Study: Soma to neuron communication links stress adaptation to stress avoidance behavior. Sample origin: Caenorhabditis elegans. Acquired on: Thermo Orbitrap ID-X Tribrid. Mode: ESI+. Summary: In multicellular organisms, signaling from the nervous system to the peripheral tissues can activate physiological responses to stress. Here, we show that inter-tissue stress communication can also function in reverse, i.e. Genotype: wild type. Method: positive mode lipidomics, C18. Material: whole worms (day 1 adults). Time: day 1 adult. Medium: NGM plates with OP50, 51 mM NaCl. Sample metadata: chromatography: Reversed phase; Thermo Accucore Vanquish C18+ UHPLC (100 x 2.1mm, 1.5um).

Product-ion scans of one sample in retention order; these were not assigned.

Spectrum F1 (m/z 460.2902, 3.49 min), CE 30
374.4499 [0.60]
275.1387 [0.60]
135.0810 [0.72]
119.0853 [0.99]
111.8696 [0.59]
88.1119 [1.00]

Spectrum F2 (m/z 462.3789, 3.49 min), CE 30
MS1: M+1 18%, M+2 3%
448.6687 [0.43]
316.3200 [0.43]
149.1315 [0.43]
144.1030 [0.56]
113.0599 [0.50]
102.1273 [0.64]
99.0442 [0.46]
88.1122 [1.00]

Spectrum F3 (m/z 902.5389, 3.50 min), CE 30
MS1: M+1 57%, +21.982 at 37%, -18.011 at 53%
184.0731 [1.00]
124.9994 [0.02]
104.1065 [0.02]

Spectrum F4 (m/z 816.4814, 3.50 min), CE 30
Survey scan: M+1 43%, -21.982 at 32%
184.0732 [1.00]
86.0964 [0.04]

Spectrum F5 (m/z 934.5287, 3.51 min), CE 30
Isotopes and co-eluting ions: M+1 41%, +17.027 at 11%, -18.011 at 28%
184.0732 [1.00]
124.9998 [0.02]
104.1069 [0.03]

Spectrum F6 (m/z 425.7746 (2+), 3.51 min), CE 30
425.7739 [1.00]
385.2334 [0.18]
384.7356 [0.36]
285.1845 [0.20]
284.6837 [0.54]
202.1074 [0.20]
184.0742 [0.14]
138.4353 [0.16]
123.1168 [0.47]
95.0857 [0.17]

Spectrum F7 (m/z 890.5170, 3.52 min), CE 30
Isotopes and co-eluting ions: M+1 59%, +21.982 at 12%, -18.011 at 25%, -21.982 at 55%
185.0759 [0.02]
184.0732 [1.00]
124.9998 [0.02]

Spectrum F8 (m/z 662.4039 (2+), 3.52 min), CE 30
1026.6017 [0.02]
662.4048 [0.17]
555.3427 [0.05]
298.2003 [0.02]
260.1490 [0.02]
216.1226 [0.08]
184.0731 [1.00]

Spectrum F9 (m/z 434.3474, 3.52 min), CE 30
339.2904 [0.81]
265.2527 [0.49]
209.1188 [0.44]
184.0733 [0.44]
172.1448 [1.00]
155.1178 [0.88]
121.1003 [0.40]
102.0830 [0.39]
94.9807 [0.41]
88.1121 [0.65]

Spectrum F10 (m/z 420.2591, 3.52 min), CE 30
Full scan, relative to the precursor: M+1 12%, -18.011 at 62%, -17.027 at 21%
184.0737 [0.50]
174.2251 [0.43]
111.0151 [0.41]
99.0440 [1.00]
97.0648 [0.75]
93.9208 [0.45]
88.1120 [0.56]

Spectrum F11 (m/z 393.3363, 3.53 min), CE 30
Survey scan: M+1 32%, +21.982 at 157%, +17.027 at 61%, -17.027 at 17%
393.3377 [0.49]
375.3282 [0.80]
334.0949 [0.40]
305.2462 [0.44]
184.0742 [1.00]
127.1119 [0.98]
121.1013 [0.38]
109.1010 [0.55]
87.0987 [0.36]
68.9111 [0.41]

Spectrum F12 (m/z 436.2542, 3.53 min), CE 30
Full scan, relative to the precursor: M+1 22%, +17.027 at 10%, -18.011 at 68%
218.9610 [0.85]
184.0725 [1.00]
99.0440 [0.84]
54.9302 [0.72]

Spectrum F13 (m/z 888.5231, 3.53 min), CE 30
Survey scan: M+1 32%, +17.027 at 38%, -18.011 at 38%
185.0766 [0.03]
184.0731 [1.00]

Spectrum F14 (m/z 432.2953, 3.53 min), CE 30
161.9279 [0.32]
119.0860 [0.40]
111.1177 [0.26]
99.0441 [0.36]
97.0646 [0.37]
88.1119 [1.00]
74.9824 [0.27]

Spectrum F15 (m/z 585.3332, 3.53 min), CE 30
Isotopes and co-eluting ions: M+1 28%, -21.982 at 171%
585.3327 [1.00]
202.1050 [0.07]
133.0859 [0.17]
89.0596 [0.15]

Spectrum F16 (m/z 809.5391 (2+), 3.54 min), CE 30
1435.9099 [0.12]
1434.9133 [0.18]
1151.7356 [0.10]
809.5409 [1.00]
658.9478 [0.11]
617.9098 [0.13]
517.3548 [0.10]
385.2701 [0.17]
202.1077 [0.10]
184.0735 [0.32]

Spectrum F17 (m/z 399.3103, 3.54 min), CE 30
399.3061 [1.00]
194.1283 [0.13]
123.1166 [0.21]
109.1010 [0.17]
97.1005 [0.14]
88.1113 [0.12]
83.0861 [0.12]

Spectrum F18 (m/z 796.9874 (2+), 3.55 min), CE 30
1295.7778 [0.13]
796.9879 [1.00]
690.4305 [0.11]
689.9316 [0.13]
589.3743 [0.10]
216.1228 [0.48]
202.1066 [0.18]
184.1695 [0.34]
184.0730 [0.60]
166.1591 [0.11]

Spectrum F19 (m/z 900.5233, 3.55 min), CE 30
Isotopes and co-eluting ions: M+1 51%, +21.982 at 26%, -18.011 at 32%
841.4598 [0.02]
717.4706 [0.07]
185.0768 [0.03]
184.0732 [1.00]
125.0002 [0.03]

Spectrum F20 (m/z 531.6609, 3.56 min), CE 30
473.2636 [0.04]
133.0646 [0.12]
120.0887 [0.08]
119.0854 [1.00]
104.1068 [0.03]

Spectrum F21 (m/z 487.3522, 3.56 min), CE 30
445.1399 [0.29]
429.3841 [0.29]
346.3340 [1.00]
272.0266 [0.29]
180.1852 [0.32]
170.8099 [0.37]
88.1121 [0.38]
59.0606 [0.40]

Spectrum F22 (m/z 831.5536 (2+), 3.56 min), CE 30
1478.9288 [0.06]
1195.7467 [0.04]
831.5549 [0.42]
680.9604 [0.03]
526.9698 [0.03]
385.2761 [0.03]
185.0768 [0.07]
184.1683 [0.10]
184.0731 [1.00]
166.1588 [0.05]

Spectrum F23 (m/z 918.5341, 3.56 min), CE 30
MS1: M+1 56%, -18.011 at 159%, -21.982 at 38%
185.0771 [0.03]
184.0732 [1.00]
104.1069 [0.02]

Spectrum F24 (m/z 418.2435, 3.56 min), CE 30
403.6111 [0.64]
380.7816 [0.58]
162.2704 [0.67]
118.2936 [0.64]
109.1015 [0.61]
99.7790 [0.60]
97.0648 [1.00]
60.8237 [0.61]
50.7986 [0.60]

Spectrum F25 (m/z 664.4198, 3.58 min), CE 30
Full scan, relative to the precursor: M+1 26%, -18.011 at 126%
664.4203 [0.04]
185.0767 [0.06]
184.0731 [1.00]

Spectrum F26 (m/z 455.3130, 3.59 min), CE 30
455.3124 [1.00]
404.8324 [0.10]
384.3009 [0.12]
367.2227 [0.10]
184.0726 [0.13]
123.1160 [0.11]
123.0807 [0.16]
88.1121 [0.16]

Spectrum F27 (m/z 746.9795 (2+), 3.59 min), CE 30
1195.7719 [0.04]
746.9774 [0.35]
596.3822 [0.05]
563.3708 [0.10]
498.3284 [0.04]
216.1227 [0.11]
202.1067 [0.03]
185.0770 [0.04]
184.1693 [0.11]
184.0731 [1.00]

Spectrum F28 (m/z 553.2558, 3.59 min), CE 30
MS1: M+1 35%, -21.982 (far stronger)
553.2548 [1.00]
411.3083 [0.15]
380.1617 [0.09]
279.7661 [0.09]
213.8262 [0.09]
93.1054 [0.09]
81.0701 [0.11]
59.0601 [0.17]

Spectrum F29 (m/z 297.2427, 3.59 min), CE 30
297.2396 [0.88]
204.1950 [0.72]
123.1183 [0.80]
117.9945 [0.62]
109.1012 [1.00]
98.8682 [0.69]
98.0973 [0.71]

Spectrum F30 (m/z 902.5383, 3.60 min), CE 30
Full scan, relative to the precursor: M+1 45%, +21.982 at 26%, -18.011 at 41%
184.0732 [1.00]
